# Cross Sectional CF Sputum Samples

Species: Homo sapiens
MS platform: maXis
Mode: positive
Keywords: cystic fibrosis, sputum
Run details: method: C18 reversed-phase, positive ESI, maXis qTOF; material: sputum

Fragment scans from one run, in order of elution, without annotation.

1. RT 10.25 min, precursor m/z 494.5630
ABUNDANT, above 50% of base peak:
494.5633
LESS ABUNDANT, 10-50%:
162.0323	169.0354	175.9491	176.0517	184.8805	209.1779	226.2421	231.0836	239.2507	242.2489	242.8372	244.0997	247.2187	252.8866	264.1468	270.3050	271.0213	278.0504	282.3080	301.9980	307.1431	309.1007	309.9156	322.9176	327.0677	365.1618	464.5137	492.2643	492.5245
LOW ABUNDANCE, below 10%:
214.0101	230.0995	254.2834	284.1699	328.1255	449.2261

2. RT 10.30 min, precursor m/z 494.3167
ABUNDANT, above 50% of base peak:
309.0990	365.1620	421.2271
LESS ABUNDANT, 10-50%:
134.9854	143.8794	158.9519	169.1852	176.0836	184.8807	192.8969	204.0456	218.9062	231.8185	243.9256	251.1790	252.9434	253.0361	254.0394	254.2749	291.2305	300.8141	306.3526	310.8274	322.2427	343.1146	359.0147	364.1708	382.8491	383.1834	419.2566	422.2280	422.3215	439.2623	455.3070	477.2888	477.3214

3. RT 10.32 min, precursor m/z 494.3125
ABUNDANT, above 50% of base peak:
82.9476	95.0662	148.0007	171.0002	176.8758	195.9572	203.0896	208.9017	226.2405	253.0305	268.9872	270.9622	282.3175	283.2722	309.0982	312.0363	312.8269	324.8851	328.0280	338.3734	349.6632	351.1443	357.1900	365.1649	366.1603	368.3900	421.2222	464.5676	478.2990	491.5232
LESS ABUNDANT, 10-50%:
80.9336	184.8837	202.0173	292.9462	320.8594	371.1806

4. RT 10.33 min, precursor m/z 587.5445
ABUNDANT, above 50% of base peak:
587.5480
LESS ABUNDANT, 10-50%:
158.9481	179.0213	198.9855	227.1894	231.9364	249.0567	254.1683	302.7964	329.2461	354.9730	385.9632	404.7252	441.3018	468.3259	534.4724	561.0129	584.8746	585.4468
LOW ABUNDANCE, below 10%:
80.9282	111.0963	131.9900	134.0054	197.1054	215.9833	216.9109	240.0784	255.2185	264.8384	312.9324	360.1115	364.4135	472.3267	483.3030	528.3912	579.9907

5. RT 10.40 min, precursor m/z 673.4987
ABUNDANT, above 50% of base peak:
335.2222	673.5009
LESS ABUNDANT, 10-50%:
78.9142	83.0636	126.0800	146.9962	151.0981	178.1074	190.8891	216.9122	222.1386	225.0996	228.1222	257.1180	269.1619	296.3551	337.0945	337.2807	339.2833	363.3554	372.1424	389.1487	391.2409	396.7303	418.2701	425.3087	434.4380	455.3642	518.3857	544.4313	605.3628	661.4639	670.2817	670.4259	670.6472	671.4812

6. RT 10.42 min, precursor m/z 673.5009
ABUNDANT, above 50% of base peak:
673.5024
LESS ABUNDANT, 10-50%:
134.9924	136.1058	139.1308	189.1465	226.9375	255.1140	264.2729	304.8897	335.2153	336.2075	340.2881	359.2108	363.3218	391.2455	410.1870	439.3709	460.2692	461.0970	585.5329	655.4864	657.0702	670.5144
LOW ABUNDANCE, below 10%:
153.0769	154.8308	175.1274	205.0950	243.2215	311.2541	339.1934	385.3156	459.3229	471.3384	507.4867	586.5447	671.6010

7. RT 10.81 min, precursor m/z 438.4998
ABUNDANT, above 50% of base peak:
438.4966
LESS ABUNDANT, 10-50%:
107.0309	107.9523	131.0733	134.9899	146.9986	184.8778	187.2126	190.0111	196.1074	198.9966	211.0767	214.2425	231.0501	234.0179	313.1292	335.2065	339.3539	356.0861	377.8398	381.3993	424.1901
LOW ABUNDANCE, below 10%:
89.0387	134.0007	162.0395	171.1119	192.1574	192.8111	194.0110	207.0495	217.0919	259.0053	349.1613	352.3110	377.0866	381.1547

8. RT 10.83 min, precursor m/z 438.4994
ABUNDANT, above 50% of base peak:
438.4998
LESS ABUNDANT, 10-50%:
62.8911	104.9858	134.0052	148.9162	158.9492	176.0543	184.8777	209.2464	230.0749	237.1699	271.3055
LOW ABUNDANCE, below 10%:
90.9569	103.9940	140.8830	160.8548	162.9849	173.0835	180.0040	222.9659	230.1261	238.0033	255.0530	261.1242	262.1371	268.9954	277.6939	283.3053	310.9097	312.1167	365.1497	403.3820	420.2806	436.2004	436.2378	436.9481

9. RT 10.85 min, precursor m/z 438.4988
ABUNDANT, above 50% of base peak:
438.4981
LESS ABUNDANT, 10-50%:
128.9425	157.0949	172.0233	184.8751	296.3345
LOW ABUNDANCE, below 10%:
90.9629	103.9921	134.0767	134.9899	136.0337	160.0214	174.9877	176.0623	186.2129	190.0029	191.0045	195.9738	197.9603	207.0095	208.8931	211.0276	215.2476	233.0185	242.2759	249.8667	254.0415	267.1339	268.8848	313.0202	315.1659	317.1913	377.0442	393.2141	417.2137	435.6654

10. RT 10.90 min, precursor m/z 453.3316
ABUNDANT, above 50% of base peak:
187.0258
LESS ABUNDANT, 10-50%:
188.0294	205.0437
LOW ABUNDANCE, below 10%:
82.9260	87.1001	98.9692	107.0310	114.0391	129.9674	134.9890	135.0756	146.9964	162.0374	163.0132	188.8922	188.9442	189.0331	204.1537	213.0834	216.9182	219.0916	223.0881	233.0613	252.0211	262.8431	282.9681	284.8070	289.9971	295.1691	334.2541	341.2174	365.1809	435.4254	436.4921	453.3300

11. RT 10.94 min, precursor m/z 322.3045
ABUNDANT, above 50% of base peak:
322.3048
LESS ABUNDANT, 10-50%:
97.0341	110.0418	118.0482	123.0579	125.0664	134.0607	186.7941	264.1208	318.8011
LOW ABUNDANCE, below 10%:
169.0766	186.0883	208.0981	214.1060	237.1000	262.0953	263.0944	278.1327	294.3021	309.1181	320.1691	320.2545

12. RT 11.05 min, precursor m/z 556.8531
ABUNDANT, above 50% of base peak:
226.9411
LESS ABUNDANT, 10-50%:
74.9399	107.9481	119.9110	133.0702	150.9978	158.9528	166.0474	176.0480	177.0952	190.0070	191.0071	191.2270	215.7611	216.9122	226.9795	232.1240	233.0134	242.2732	282.3092	286.9745	295.8755	298.0235	330.1663	334.9844	339.8007	342.1427	345.1683	352.8932	417.1242	424.8658	448.2273	458.2915	464.5087	470.1297	516.7076

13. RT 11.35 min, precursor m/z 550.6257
ABUNDANT, above 50% of base peak:
550.6245
LESS ABUNDANT, 10-50%:
80.9299	83.0670	133.0723	155.9530	158.0255	158.9491	162.9797	185.8791	186.0038	189.0092	190.0108	195.9568	216.9189	218.0681	227.0302	230.0054	233.0636	248.9872	249.9291	254.2851	256.8084	268.9984	269.3018	295.2776	298.3401	313.2871	341.7527	355.2083	365.1380	464.5039	480.5570	492.5496	495.3994	507.5254	534.5540

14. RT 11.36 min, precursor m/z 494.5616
ABUNDANT, above 50% of base peak:
494.5648
LESS ABUNDANT, 10-50%:
134.0029	153.0494	162.9864	175.0179	175.0333	182.8880	184.8765	198.2119	221.1439	226.2397	238.2395	254.2733	270.3062	280.9745	359.1231	422.4105	464.5133	465.5286
LOW ABUNDANCE, below 10%:
90.9588	119.0633	147.0059	148.0005	181.0831	182.1408	233.1062	246.0629	250.9139	257.0826	265.1325	303.1038	305.0138	352.3815	367.0856	424.1078	456.2507

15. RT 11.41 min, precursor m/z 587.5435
ABUNDANT, above 50% of base peak:
587.5486
LESS ABUNDANT, 10-50%:
103.9878	134.9828	137.0930	146.9973	147.0737	160.0262	162.9924	189.0229	190.0061	206.8806	210.0408	216.9121	218.9057	226.9402	243.9345	250.9139	263.8619	272.8926	310.3000	326.8584	341.0035	461.2537	462.2490	492.2807	496.5551	515.3571	519.9750	585.5325	585.6191
LOW ABUNDANCE, below 10%:
80.9299	158.0081	265.0969	334.8932	450.1313	585.2872

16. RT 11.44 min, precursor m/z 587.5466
ABUNDANT, above 50% of base peak:
587.5444
LESS ABUNDANT, 10-50%:
120.9692	206.8893	218.9059	218.9265	226.9316	232.0574	248.9906	257.8930	271.1026	274.8833	313.8789	341.1947	359.2026	573.4547
LOW ABUNDANCE, below 10%:
66.8807	129.9694	133.9984	162.9849	175.0323	216.9119	227.0155	233.0184	242.9204	256.8214	257.9441	258.0016	310.2932	317.8713	341.1543	344.7806	386.0800	397.2768	433.1212	501.0040	585.3934

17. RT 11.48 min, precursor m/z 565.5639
ABUNDANT, above 50% of base peak:
310.3011
LESS ABUNDANT, 10-50%:
90.9571	132.9833	134.9885	158.9542	159.9059	162.0348	198.8482	201.1114	216.9253	218.9127	220.2731	226.2466	226.9430	267.9731	269.9488	281.2833	282.2697	283.1519	283.2687	283.9554	296.3280	299.3058	309.3204	311.3185	327.3351	328.3296	333.1717	337.1006	377.1256	383.2694	481.2514	496.2682	510.5586	527.2314	563.3744

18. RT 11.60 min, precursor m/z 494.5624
ABUNDANT, above 50% of base peak:
494.5660
LESS ABUNDANT, 10-50%:
134.0024	189.0343	198.0110	254.2754	282.3070	283.3194	323.9152	388.2125	477.3087
LOW ABUNDANCE, below 10%:
109.9656	116.0886	143.0913	168.0211	170.1798	176.0520	184.8781	214.2312	226.0195	226.2475	241.2623	249.8734	254.3112	255.2815	260.1075	260.2261	281.2952	302.0119	309.0938	316.2790	363.1172	424.9404	437.2857	442.8153	492.1629	492.2776

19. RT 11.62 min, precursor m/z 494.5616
ABUNDANT, above 50% of base peak:
254.2764	494.5625
LESS ABUNDANT, 10-50%:
69.9597	89.0369	129.0419	158.9529	162.0423	162.9819	176.0624	178.8857	181.0781	185.8794	191.0952	210.9786	211.9992	224.1522	226.2458	241.2904	242.2695	270.3048	282.3040	283.3124	341.1913	351.1666	356.0975	381.3024	438.2461	452.5266	452.9919	464.5144	466.5246	492.3036
LOW ABUNDANCE, below 10%:
175.0167	227.9722	231.1046	283.2589

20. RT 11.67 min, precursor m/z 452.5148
ABUNDANT, above 50% of base peak:
452.5146
LESS ABUNDANT, 10-50%:
82.9259	85.0818	90.9609	134.0008	168.0235	177.9960	196.0073	224.9595	243.0074	261.0378	316.1832	337.1422	392.2018	404.1335	410.2067
LOW ABUNDANCE, below 10%:
104.0002	119.9917	158.9494	162.0372	167.0174	182.8884	210.9440	216.9202	223.8814	228.2664	241.1577	242.2735	253.1077	261.1567	317.1313	327.1429	332.1056	339.2443	353.3531	450.3092

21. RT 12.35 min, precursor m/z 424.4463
ABUNDANT, above 50% of base peak:
424.4463
LESS ABUNDANT, 10-50%:
88.0601	100.0936	184.9776	193.9859	200.1915	225.0993	228.2210	256.2577
LOW ABUNDANCE, below 10%:
80.9335	90.9531	106.9321	107.9460	121.0894	149.0763	150.0148	156.0151	160.0212	162.0344	184.8790	190.0301	192.0029	195.9652	213.9717	214.2481	228.2451	237.1116	242.2762	271.0828	323.3528	324.3187	337.0066	370.4144	383.1868	397.4112	400.1265

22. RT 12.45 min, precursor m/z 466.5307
ABUNDANT, above 50% of base peak:
466.5281
LESS ABUNDANT, 10-50%:
86.0825	107.0331	162.9888	190.0360	195.9684	215.1329	242.2736	270.3017	301.9634	337.1022	343.2215	412.1701
LOW ABUNDANCE, below 10%:
93.1298	123.0271	153.0547	176.0600	201.9807	205.0294	211.0134	213.0079	228.9489	233.0127	253.0288	254.2795	256.9875	270.9492	271.0180	278.1896	320.1479	331.1136	340.2008	384.1963	395.1604	404.2377	461.0327

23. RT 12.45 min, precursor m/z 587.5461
ABUNDANT, above 50% of base peak:
587.5452
LESS ABUNDANT, 10-50%:
107.9463	171.9818	176.0573	216.9163	226.9399	261.9575	315.1945	328.2443
LOW ABUNDANCE, below 10%:
87.9577	103.9901	132.0175	132.9718	159.9587	196.0018	215.1983	217.0747	218.9030	235.9534	254.2763	265.1396	265.9365	269.2340	283.2557	296.8450	300.3007	313.0100	317.1811	323.9973	325.9756	364.1255	416.9097	422.1419	426.9013	459.3440	542.1475

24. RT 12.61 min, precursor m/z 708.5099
ABUNDANT, above 50% of base peak:
551.3253	607.3928	608.3941	663.4548
LESS ABUNDANT, 10-50%:
133.0842	158.9545	161.0064	162.9877	176.0602	184.0630	203.0812	206.8839	216.9127	230.9778	273.2907	288.9377	299.9562	355.1642	358.9507	424.9420	428.0932	432.9894	495.2598	495.3309	496.2732	504.7583	525.5986	534.9737	552.3344	553.3369	592.4907	607.1107	607.4851	609.3841	664.4567	665.4557

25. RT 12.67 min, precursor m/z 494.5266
ABUNDANT, above 50% of base peak:
494.5273
LESS ABUNDANT, 10-50%:
176.0532	284.2837
LOW ABUNDANCE, below 10%:
87.9334	88.0546	107.9483	160.0139	162.0423	165.9529	177.1033	192.0336	206.8792	216.9193	226.2372	230.9716	247.2842	254.2806	255.2757	270.2710	270.3059	295.8832	307.0976	312.3736	348.1631	366.3962	371.1731	421.2599	422.2479	431.1257	450.2376	455.3051	464.5218	465.5193	476.5008	484.3656	489.7224

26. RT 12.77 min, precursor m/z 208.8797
ABUNDANT, above 50% of base peak:
150.0530
LESS ABUNDANT, 10-50%:
124.0706	165.0550	166.0834	166.1116	168.0671
LOW ABUNDANCE, below 10%:
80.0274	104.0285	106.0479	108.0288	113.0199	121.0611	121.9026	125.0663	148.0730	149.0716	149.0959	150.0885	151.0590	151.0981	151.9032	152.1630	162.0877	165.0967	175.0982	192.1023	207.1182

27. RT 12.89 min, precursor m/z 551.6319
ABUNDANT, above 50% of base peak:
162.9854	551.6290
LESS ABUNDANT, 10-50%:
111.0252	132.9719	134.9878	136.9444	148.9287	162.0348	176.0594	190.0333	205.1889	216.0537	216.9048	217.0659	218.9125	218.9386	218.9828	219.9163	242.8310	252.2294	252.9372	256.2481	270.3116	284.2906	288.1145	311.2926	335.9062	341.3422	344.8551	345.1800	371.1542	465.5256	508.5427	509.5591	530.2760	535.8847

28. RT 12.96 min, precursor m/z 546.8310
ABUNDANT, above 50% of base peak:
110.0553	135.9899	138.8917	147.0519	158.9494	162.0374	176.0552	177.0347	205.0580	208.8855	212.2108	216.9124	226.9479	227.1927	254.9711	267.1115	269.0449	545.2348
LESS ABUNDANT, 10-50%:
148.9214	172.0210	183.0929	188.0353	197.1782	199.9825	217.0952	235.9748	241.0283	255.2378	268.2629	280.9019	298.3451	317.0431	343.1554	375.2019	477.1393	508.5546
